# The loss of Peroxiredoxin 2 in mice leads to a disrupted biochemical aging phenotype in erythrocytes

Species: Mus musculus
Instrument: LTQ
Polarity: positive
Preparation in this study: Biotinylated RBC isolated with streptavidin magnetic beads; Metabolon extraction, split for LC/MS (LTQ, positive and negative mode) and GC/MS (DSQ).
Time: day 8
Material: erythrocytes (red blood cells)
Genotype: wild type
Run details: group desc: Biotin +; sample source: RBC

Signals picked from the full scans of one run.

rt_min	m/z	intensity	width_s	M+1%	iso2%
5.82	864.6	1.5e4	4	-	-
5.82	843.6	1.2e4	5	-	-
5.82	642.0	9.7e3	4	-	-
5.83	821.8	3.3e4	9	-	-
5.83	148.3	2.7e4	12	-	-
5.83	844.6	2.0e4	7	-	-
5.83	416.1	1.4e4	3	-	-
5.83	531.8	1.3e4	4	-	-
5.83	282.2	1.3e4	6	-	-
5.83	846.3	1.2e4	3	-	-
5.83	586.2	1.2e4	9	-	-
5.83	597.6	1.2e4	3	-	-
5.83	604.6	3.6e4	5	-	-
5.83	689.6	1.4e4	2	-	-
5.83	922.3	1.3e4	5	-	-
5.84	204.2	6.4e4	21	-	-
5.84	470.1	2.5e4	4	-	-
5.84	584.1	2.4e4	11	-	-
5.84	624.6	2.3e4	6	-	-
5.84	604.3	2.3e4	5	-	-
5.84	843.2	1.7e4	6	-	-
5.84	894.5	1.7e4	3	-	-
5.84	865.3	1.5e4	6	-	-
5.84	673.2	1.5e4	2	-	-
5.84	332.3	1.4e4	7	-	-
5.84	450.5	1.2e4	3	-	-
5.84	859.0	1.1e4	2	-	-
5.84	714.5	9.1e3	3	-	-
5.85	224.1	3.4e4	6	-	-
5.85	598.5	2.3e4	3	-	-
5.85	883.3	1.6e4	3	-	-
5.85	667.4	1.5e4	5	-	-
5.85	137.1	1.5e4	11	-	-
5.85	558.3	1.3e4	7	-	-
5.85	895.0	1.3e4	3	-	-
5.85	378.3	1.1e4	2	-	-
5.85	352.3	1.0e4	4	-	-
5.86	897.6	4.6e4	4	46	-
5.86	899.8	3.5e4	5	67	-
5.86	860.1	3.3e4	5	-	-
5.86	790.5	3.1e4	3	-	-
5.86	645.6	2.8e4	2	52	-
5.86	220.0	1.9e4	4	-	-
5.86	379.3	1.5e4	9	-	-
5.86	284.4	6.6e4	2	29	-
5.86	870.5	2.3e4	3	-	-
5.86	901.2	2.1e4	6	78	-
5.86	218.1	2.1e4	7	-	-
5.86	163.1	1.7e4	16	-	-
5.86	317.3	1.4e4	6	-	-
5.86	511.5	1.1e4	4	-	-
5.86	254.1	1.1e4	9	-	-
5.86	222.1	1.0e4	4	-	-
5.87	769.4	4.3e4	6	-	-
5.87	453.8	3.9e4	4	-	-
5.87	601.5	3.8e4	2	-	-
5.87	816.6	2.9e4	4	-	-
5.87	840.5	2.5e4	4	-	-
5.87	853.7	2.5e4	10	-	-
5.87	848.5	2.5e4	4	-	-
5.87	849.5	2.5e4	4	-	-
5.87	842.6	2.4e4	4	-	-
5.87	367.4	2.4e4	6	-	-
5.87	377.3	2.3e4	6	-	-
5.87	828.6	2.2e4	3	-	-
5.87	393.3	2.2e4	2	-	-
5.87	251.2	2.2e4	3	-	-
5.87	579.3	2.1e4	2	-	-
5.87	902.7	1.9e4	4	78	-
5.87	132.3	1.9e4	4	-	-
5.87	861.7	1.5e4	5	-	-
5.87	881.4	1.5e4	4	-	-
5.87	366.1	1.4e4	3	-	-
5.87	322.3	1.3e4	2	-	-
5.87	566.1	9.3e3	8	-	-
5.88	411.8	5.8e4	5	-	-
5.88	770.5	5.1e4	6	-	-
5.88	411.1	4.0e4	5	-	-
5.88	433.5	3.1e4	3	-	-
5.88	850.4	2.9e4	2	-	-
5.88	792.4	2.8e4	6	-	-
5.88	855.6	2.6e4	2	65	-
5.88	442.3	2.6e4	3	47	-
5.88	467.3	2.5e4	3	-	-
5.88	515.7	2.4e4	3	-	-
5.88	829.6	2.2e4	5	-	-
5.88	471.4	2.1e4	2	-	-
5.88	323.4	2.0e4	7	-	-
5.88	439.6	2.0e4	2	-	-
5.88	191.2	2.0e4	9	-	-
5.88	914.4	1.8e4	6	-	-
5.88	600.1	1.7e4	5	-	-
5.88	563.4	1.4e4	2	-	-
5.88	295.1	1.4e4	6	-	-
5.88	272.1	1.3e4	13	-	-
5.88	918.5	1.2e4	6	-	-
5.88	424.2	1.2e4	9	-	-
5.88	698.0	1.2e4	6	-	-
5.88	473.4	1.1e4	2	-	-
5.88	674.7	8.9e3	6	-	-
5.88	538.5	8.9e3	9	-	-
5.88	427.3	6.8e4	2	-	-
5.88	431.3	5.9e4	2	-	-
5.88	428.2	5.7e4	2	-	-
5.88	375.3	4.9e4	2	33	-
5.88	867.5	4.7e4	2	-	-
5.88	389.3	4.0e4	2	-	-
5.88	432.3	3.4e4	4	-	-
5.88	557.4	3.2e4	2	-	-
5.88	385.4	2.9e4	4	-	-
5.88	429.2	2.9e4	6	-	-
5.88	373.2	2.9e4	2	-	-
5.88	466.2	2.9e4	4	-	-
5.88	383.4	2.7e4	5	-	-
5.88	841.4	2.6e4	4	-	-
5.88	190.2	2.6e4	7	-	-
5.88	343.2	2.5e4	7	-	-
5.88	859.6	2.5e4	6	81	-
5.88	909.9	2.3e4	4	-	-
5.88	399.3	2.3e4	10	-	-
5.88	456.1	2.3e4	3	40	-
5.88	357.3	2.1e4	7	-	-
5.88	672.8	2.0e4	3	-	-
5.88	319.2	1.9e4	4	-	-
5.88	327.1	1.9e4	7	-	-
5.88	381.3	1.9e4	3	-	-
5.88	874.6	1.9e4	4	-	-
5.88	516.6	1.9e4	3	-	-
5.88	339.1	1.8e4	2	-	-
5.88	675.4	1.8e4	2	-	-
5.88	342.3	1.7e4	4	-	-
5.88	328.1	1.6e4	5	-	-
5.88	258.2	1.6e4	9	-	-
5.88	671.5	1.5e4	5	-	-
5.88	301.5	1.5e4	4	-	-
5.88	734.3	1.4e4	3	-	-
5.88	316.2	1.3e4	5	-	-
5.88	221.1	1.3e4	11	-	-
5.88	261.2	1.3e4	8	-	-
5.88	621.8	1.3e4	4	-	-
5.88	446.4	1.3e4	7	-	-
5.88	335.3	1.3e4	7	-	-
5.88	458.4	1.2e4	5	-	-
5.88	524.4	1.2e4	5	-	-
5.88	592.6	1.1e4	3	-	-
5.88	577.4	1.0e4	5	-	-
5.88	628.1	9.9e3	5	-	-
5.88	691.2	9.6e3	2	-	-
5.89	824.6	6.2e4	3	83	-
5.89	623.7	4.6e4	6	-	-
5.89	194.4	3.7e4	4	-	-
5.89	535.3	3.5e4	3	-	-
5.89	794.2	3.0e4	5	-	-
5.89	858.4	2.6e4	3	-	-
5.89	510.3	2.6e4	3	45	-
5.89	378.0	2.4e4	2	-	-
5.89	519.6	2.1e4	4	-	-
5.89	613.7	2.0e4	6	-	-
5.89	752.3	1.9e4	3	-	-
5.89	855.1	1.8e4	5	-	-
5.89	538.1	1.8e4	3	-	-
5.89	505.5	1.6e4	4	-	-
5.89	289.2	1.5e4	7	-	-
5.89	702.8	1.4e4	2	-	-
5.89	562.4	1.4e4	2	-	-
5.89	718.5	1.3e4	5	-	-
5.89	380.2	1.3e4	7	-	-
5.89	540.1	1.2e4	3	-	-
5.89	321.3	1.2e4	4	-	-
5.89	909.3	1.2e4	5	-	-
5.89	293.2	1.1e4	10	-	-
5.89	118.3	1.1e4	9	-	-
5.89	749.5	1.1e4	5	-	-
5.89	711.1	1.0e4	4	-	-
5.90	826.2	7.9e4	3	-	-
5.90	405.4	7.3e4	4	-	-
5.90	422.1	6.4e4	4	25	-
5.90	195.0	5.5e4	9	-	-
5.90	491.9	4.8e4	3	-	-
5.90	926.6	4.5e4	2	-	-
5.90	817.9	3.5e4	2	-	-
5.90	404.3	3.5e4	3	-	-
5.90	823.5	3.3e4	3	-	-
5.90	882.8	2.6e4	3	-	-
5.90	851.6	2.3e4	3	-	-
5.90	241.2	2.1e4	4	-	-
5.90	542.3	2.0e4	6	-	-
5.90	791.6	1.9e4	7	-	-
5.90	539.0	1.9e4	2	-	-
5.90	773.6	1.9e4	6	-	-
5.90	310.3	1.8e4	4	-	-
5.90	233.1	1.7e4	8	-	-
5.90	472.3	1.4e4	6	-	-
5.90	780.2	1.2e4	6	-	-
5.90	476.4	1.2e4	6	-	-
5.90	463.3	1.1e4	8	-	-
5.90	630.2	1.1e4	3	-	-
5.90	292.1	1.1e4	5	-	-
5.90	499.2	7.9e4	2	19	-
5.90	520.0	6.3e4	2	-	-
